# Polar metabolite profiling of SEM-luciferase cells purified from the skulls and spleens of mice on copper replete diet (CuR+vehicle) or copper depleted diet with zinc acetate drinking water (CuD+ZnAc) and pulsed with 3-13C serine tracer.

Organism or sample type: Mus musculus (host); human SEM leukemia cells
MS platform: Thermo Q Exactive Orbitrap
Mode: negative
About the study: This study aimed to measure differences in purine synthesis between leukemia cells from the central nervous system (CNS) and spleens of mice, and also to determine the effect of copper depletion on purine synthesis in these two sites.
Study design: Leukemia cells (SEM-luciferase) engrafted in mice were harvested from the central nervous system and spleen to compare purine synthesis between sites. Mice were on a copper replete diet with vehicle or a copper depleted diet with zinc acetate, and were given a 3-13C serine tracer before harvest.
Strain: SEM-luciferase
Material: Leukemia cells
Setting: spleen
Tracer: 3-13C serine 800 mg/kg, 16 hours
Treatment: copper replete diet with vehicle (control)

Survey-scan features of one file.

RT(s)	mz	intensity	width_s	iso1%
555	381.033	2.7e5	15	-
555	379.090	2.3e5	9	-
556	191.011	9.7e5	16	-
556	295.068	6.7e5	23	-
556	207.051	5.3e5	49	-
556	418.045	4.6e5	29	-
556	294.994	4.5e5	30	-
556	175.044	2.5e5	10	-
556	346.025	1.9e5	7	-
558	323.030	1.5e6	13	-
558	379.051	2.9e5	17	-
558	174.963	2.4e5	53	-
558	144.002	2.1e5	6	-
559	265.057	1.9e6	16	-
559	186.953	5.7e5	16	-
559	348.999	2.3e5	6	-
559	113.992	2.1e5	13	-
560	586.994	1.5e6	24	-
560	365.054	8.6e5	23	-
560	502.981	8.3e5	18	-
560	256.237	7.2e5	18	-
560	347.004	7.0e5	14	-
560	197.980	6.1e5	16	-
560	436.055	5.8e5	13	-
560	100.988	5.1e5	38	-
560	156.031	3.9e5	36	-
560	216.020	3.3e5	23	-
560	430.063	2.7e5	6	-
560	566.115	2.7e5	23	-
561	428.058	2.7e6	21	-
561	112.012	1.6e6	31	-
561	217.017	1.4e6	15	-
561	428.029	7.3e5	15	-
561	86.001	6.5e5	21	-
561	140.983	5.7e5	23	-
561	515.057	4.3e5	17	-
561	317.050	4.2e5	18	-
561	601.072	4.1e5	15	-
561	637.051	3.7e5	21	-
561	655.061	3.6e5	16	-
561	421.004	3.5e5	25	-
561	283.008	3.1e5	14	-
561	640.034	2.7e5	9	-
561	306.969	2.7e5	18	-
561	346.048	2.5e5	10	-
561	380.053	2.3e5	22	-
561	313.005	2.0e5	13	-
562	441.051	1.8e6	20	-
562	191.032	5.1e5	20	-
562	191.091	4.3e5	28	-
562	168.955	3.5e5	13	-
562	282.032	3.5e5	18	-
562	147.079	3.4e5	8	-
562	113.013	2.9e5	23	-
562	128.010	1.9e5	9	-
563	275.042	1.2e6	31	-
563	129.014	1.1e6	14	-
563	346.057	9.0e5	20	-
563	304.990	3.3e5	23	-
564	425.005	2.4e6	22	-
564	343.030	2.2e6	24	15
564	607.080	2.2e6	15	35
564	147.024	1.3e6	9	-
564	362.043	6.6e5	22	-
564	301.019	6.4e5	20	-
564	208.047	5.9e5	21	-
564	263.018	4.4e5	22	-
564	421.074	4.1e5	22	-
564	584.125	2.9e5	13	-
564	84.017	2.7e5	20	-
566	71.014	2.9e6	24	-
566	443.015	1.1e6	22	-
566	381.049	8.4e5	36	-
566	599.021	6.2e5	13	-
566	205.000	4.6e5	28	-
566	442.055	3.6e5	20	-
566	820.087	3.6e5	6	-
566	448.006	2.4e5	8	-
566	366.991	2.2e5	14	-
566	259.055	2.1e5	9	-
567	405.030	2.6e6	27	-
567	73.030	1.0e6	23	-
567	191.028	8.4e5	25	-
567	520.992	5.1e5	14	-
567	118.999	4.9e5	17	-
567	190.949	3.6e5	24	-
567	617.033	3.6e5	17	-
567	541.087	3.4e5	24	-
567	167.989	3.2e5	23	-
567	346.025	2.8e5	6	-
567	96.993	2.8e5	6	-
567	269.213	2.6e5	63	-
567	113.005	2.5e5	27	-
567	154.985	2.3e5	9	-
567	290.968	2.1e5	10	-
568	130.999	1.9e6	25	-
568	119.035	1.9e6	32	-
568	281.029	1.7e6	22	-
568	361.040	1.5e6	22	-
568	299.039	7.0e5	23	-
568	243.063	3.6e5	9	-
568	503.196	3.4e5	16	-
568	167.045	3.3e5	16	-
568	293.014	3.3e5	28	-
569	393.038	1.6e6	22	15
569	147.036	1.0e6	22	-
569	193.036	7.5e5	49	-
569	361.019	6.9e5	12	-
569	129.024	6.6e5	28	-
569	487.022	5.8e5	23	-
569	377.018	5.1e5	23	-
569	583.061	5.0e5	17	-
569	200.021	4.7e5	38	-
569	619.041	3.9e5	22	-
569	319.049	3.8e5	16	-
569	229.036	3.7e5	24	-
569	439.015	3.5e5	16	-
569	249.026	3.5e5	36	-
569	412.052	3.5e5	17	-
569	495.081	3.2e5	8	-
569	587.997	3.2e5	30	-
569	517.212	3.1e5	25	-
569	168.991	3.0e5	8	-
569	281.249	2.9e5	62	-
569	395.029	2.3e5	31	-
569	185.969	2.1e5	67	-
570	251.018	9.3e5	23	-
570	129.015	9.1e5	20	-
570	129.016	8.5e5	12	-
570	613.144	4.9e5	15	-
570	151.002	4.9e5	18	-
570	129.059	3.3e5	22	-
570	147.078	3.3e5	24	-
570	173.027	3.0e5	13	-
570	313.165	2.3e5	41	-
570	144.997	2.0e5	10	-
570	130.051	1.9e5	17	-
571	152.989	1.8e6	57	-
571	251.042	3.0e5	30	-
571	167.035	2.9e5	65	-
573	190.036	1.3e6	62	-
573	129.039	5.4e5	140	-
573	233.007	4.8e5	22	-
573	89.013	4.1e5	27	-
573	183.007	4.0e5	28	-
573	144.031	3.6e5	62	-
573	381.544	3.5e5	10	-
573	505.065	3.1e5	15	-
573	211.002	2.3e5	28	-
573	333.020	2.2e5	30	-
573	521.060	2.1e5	20	-
573	113.036	1.8e5	10	-
573	103.029	1.6e5	9	-
574	201.005	2.0e6	20	11
575	231.052	3.5e5	18	-
575	164.036	2.4e5	27	-
575	304.061	1.5e5	6	-
576	78.959	1.6e6	6	-
576	557.080	5.8e5	13	-
576	247.031	4.2e5	13	-
576	243.028	3.7e5	17	-
576	332.040	3.3e5	13	-
576	200.974	2.1e5	16	-
576	410.961	2.1e5	36	-
576	260.993	2.0e5	12	-
576	237.077	1.7e5	15	-
577	539.068	1.4e6	12	28
577	292.021	6.7e5	13	-
577	417.054	5.5e5	15	-
577	299.881	2.1e5	62	-
577	275.126	2.0e5	5	-
577	170.995	1.6e5	12	-
578	406.033	3.1e6	13	-
578	424.043	1.4e6	18	-
578	354.022	6.3e5	10	-
578	421.025	6.2e5	14	-
578	209.020	4.4e5	30	-
578	523.074	4.0e5	13	-
578	274.011	3.3e5	12	-
578	101.061	2.3e5	24	-
578	461.076	2.1e5	15	-
579	173.016	9.3e5	13	-
579	440.999	4.7e5	9	-
579	377.035	3.6e5	12	-
579	275.980	2.0e5	10	-
579	194.046	2.0e5	7	-
579	310.032	1.7e5	17	-
579	159.067	1.6e5	6	-
581	78.959	2.6e6	38	-
581	197.978	7.8e5	23	-
581	555.065	5.6e5	10	-
581	369.023	5.5e5	12	-
581	488.060	4.9e5	10	-
581	314.029	2.1e5	16	-
581	94.030	1.9e5	14	-
581	163.075	1.8e5	20	-
581	439.036	1.7e5	10	-
581	155.035	1.6e5	52	-
582	100.041	1.5e6	34	-
582	149.028	5.3e5	10	-
582	396.972	5.1e5	29	-
582	116.036	4.5e5	65	-
582	351.094	4.1e5	52	-
582	365.010	3.9e5	21	-
582	175.036	2.8e5	43	-
582	217.990	2.0e5	14	-
582	153.031	1.9e5	48	-
582	214.000	1.9e5	13	-
582	201.077	1.9e5	9	-
583	228.997	1.9e6	16	9
583	399.043	1.4e6	16	15
583	161.994	6.4e5	19	-
583	303.014	4.9e5	16	-
583	379.034	4.5e5	23	-
583	453.995	3.0e5	9	-
583	210.983	1.6e5	16	-
583	382.966	1.6e5	13	-
584	415.038	1.7e6	12	15
584	422.028	1.1e6	13	-
584	154.981	6.1e5	13	-
584	437.020	5.9e5	12	-
584	337.332	2.6e5	42	-
584	327.181	2.6e5	84	-
584	124.023	2.6e5	64	-
584	182.994	1.9e5	12	-
584	102.056	1.7e5	49	-
584	197.046	1.6e5	10	-
584	241.218	1.5e5	17	-
584	154.985	1.3e5	13	-
585	602.989	5.3e5	12	-
585	370.017	3.7e5	15	-
585	185.010	3.7e5	21	-
585	140.008	2.1e5	7	-
585	243.063	1.9e5	14	-
585	135.045	1.9e5	146	-
585	171.103	1.8e5	43	-
585	144.002	1.2e5	9	-
586	223.025	2.9e5	24	-
586	459.002	2.5e5	9	-
586	236.106	1.8e5	34	-
586	82.030	1.6e5	19	-
588	247.968	2.6e5	12	-
588	198.005	2.6e5	5	-
588	246.043	2.1e5	75	-
588	291.036	2.1e5	22	-
588	139.023	1.8e5	38	-
588	303.975	1.6e5	7	-
589	110.025	1.5e6	112	-
589	153.991	4.1e5	28	-
589	214.985	2.4e5	50	-
589	163.077	2.4e5	23	-
589	579.964	1.9e5	19	-
589	143.072	1.7e5	20	-
589	297.244	1.7e5	15	-
589	180.005	1.7e5	6	-
589	199.062	1.6e5	12	-
589	391.999	1.5e5	5	-
589	333.048	1.3e5	12	-
590	112.988	1.8e6	6	-
590	197.978	8.1e5	15	-
590	171.067	2.1e5	72	-
590	410.104	2.0e5	26	-
590	279.073	1.8e5	16	-
590	157.051	1.7e5	13	-
590	167.005	1.4e5	14	-
590	114.937	1.1e5	7	-
591	455.086	2.9e5	10	-
591	148.994	2.3e5	22	-
591	229.013	1.6e5	13	-
592	205.036	2.1e5	28	-
592	179.036	2.0e5	24	-
592	200.998	1.5e5	10	-
592	259.055	1.5e5	15	-
592	201.987	1.3e5	16	-
592	151.040	1.2e5	7	-
593	103.004	1.6e6	19	-
593	578.962	6.8e5	27	-
593	322.045	5.6e5	13	-
593	338.027	2.7e5	20	-
593	394.993	2.6e5	43	-
593	570.999	2.5e5	30	-
593	159.067	2.5e5	24	-
593	287.042	2.1e5	16	-
593	226.997	2.0e5	49	-
593	335.977	1.5e5	14	-
593	107.996	1.3e5	10	-
593	196.062	1.3e5	17	-
593	217.072	1.2e5	10	-
593	391.090	1.1e5	9	-
593	469.085	9.8e4	7	-
595	381.982	3.4e5	42	-
595	187.062	2.5e5	48	-
595	197.912	2.3e5	33	-
595	461.904	2.1e5	20	-
595	203.057	1.8e5	33	-
595	210.983	1.5e5	6	-
595	479.086	1.3e5	7	-
595	287.924	1.2e5	23	-
596	185.010	4.4e5	41	-
596	259.971	3.6e5	15	-
596	125.901	2.3e5	15	-
596	124.988	1.1e5	13	-
597	237.989	7.6e5	14	-
597	197.999	3.2e5	9	-
597	351.058	2.4e5	33	-
597	197.972	2.1e5	30	-
597	288.997	1.7e5	10	-
597	113.000	1.5e5	16	-
597	184.062	1.4e5	8	-
597	265.021	1.4e5	8	-
598	333.060	4.1e5	13	-
598	185.046	2.1e5	21	-
598	118.051	1.9e5	26	-
598	269.132	1.8e5	85	-
598	98.974	1.2e5	17	-
599	377.018	6.6e5	12	-
599	360.027	2.1e5	9	-
599	144.976	1.2e5	8	-
600	194.947	5.5e5	16	-
600	361.023	5.4e5	13	-
600	177.005	4.6e5	17	-
600	407.085	4.3e5	38	-
600	376.022	2.3e5	10	-
600	359.008	1.2e5	13	-
600	166.023	1.1e5	13	-
601	337.042	8.3e5	21	-
601	161.046	5.7e5	26	-
601	293.052	4.4e5	26	-
601	176.936	4.3e5	23	-
601	463.074	4.0e5	22	-
601	174.948	3.4e5	23	-
601	259.023	2.5e5	14	-
601	175.088	1.5e5	26	-
601	357.949	1.5e5	7	-
601	240.052	1.2e5	10	-
603	100.004	2.8e5	22	-
603	173.082	2.7e5	16	-
603	395.029	2.2e5	16	-
603	143.035	1.9e5	43	-
603	366.972	1.8e5	27	-
603	139.976	1.6e5	17	-
603	341.197	1.3e5	24	-
603	186.114	1.1e5	14	-
604	317.033	1.5e6	14	-
604	333.028	1.4e6	13	15
604	309.047	7.0e5	17	-
604	118.952	4.5e5	26	-
604	373.023	4.2e5	22	-
604	319.012	4.0e5	9	-
604	119.017	3.6e5	10	-
604	305.033	2.5e5	16	-
604	304.040	2.4e5	24	-
604	314.906	1.9e5	8	-
604	224.057	1.6e5	41	-
604	193.015	1.5e5	29	-
604	436.083	1.4e5	7	-
604	198.918	1.3e5	12	-
605	315.017	8.2e5	9	-
605	351.039	6.1e5	12	-
605	316.037	4.6e5	14	-
605	116.007	4.4e5	14	-
605	198.005	4.2e5	15	-
605	216.929	3.7e5	21	-
605	125.900	2.6e5	7	-
605	274.026	2.3e5	5	-
605	199.025	2.2e5	45	-
605	177.020	2.1e5	45	-
605	136.962	1.7e5	20	-
605	485.186	1.6e5	17	-
605	433.064	1.6e5	16	-
605	181.026	1.5e5	16	-
605	200.998	1.4e5	15	-
605	150.002	1.3e5	7	-
605	243.052	1.3e5	35	-
605	222.063	1.2e5	10	-
605	359.044	1.2e5	12	-
605	139.990	1.1e5	12	-
605	350.027	8.8e4	7	-
606	307.032	1.6e6	13	11
606	275.022	9.3e5	8	-
606	221.061	4.3e5	14	-
606	301.021	4.2e5	19	-
606	153.991	4.2e5	31	-
606	332.032	3.6e5	13	-
606	137.028	2.6e5	13	-
606	294.985	2.1e5	22	-
606	203.020	1.9e5	36	-
606	157.051	1.7e5	20	-
606	221.155	1.6e5	36	-
606	477.070	1.6e5	13	-
606	82.030	1.5e5	19	-
606	82.961	1.2e5	8	-
607	154.015	9.4e5	105	-
607	133.010	4.1e5	7	-
607	112.041	2.0e5	65	-
607	201.077	1.9e5	15	-
607	331.032	1.8e5	44	-
607	278.999	1.7e5	35	-
607	215.020	1.6e5	29	-
607	132.973	1.3e5	9	-
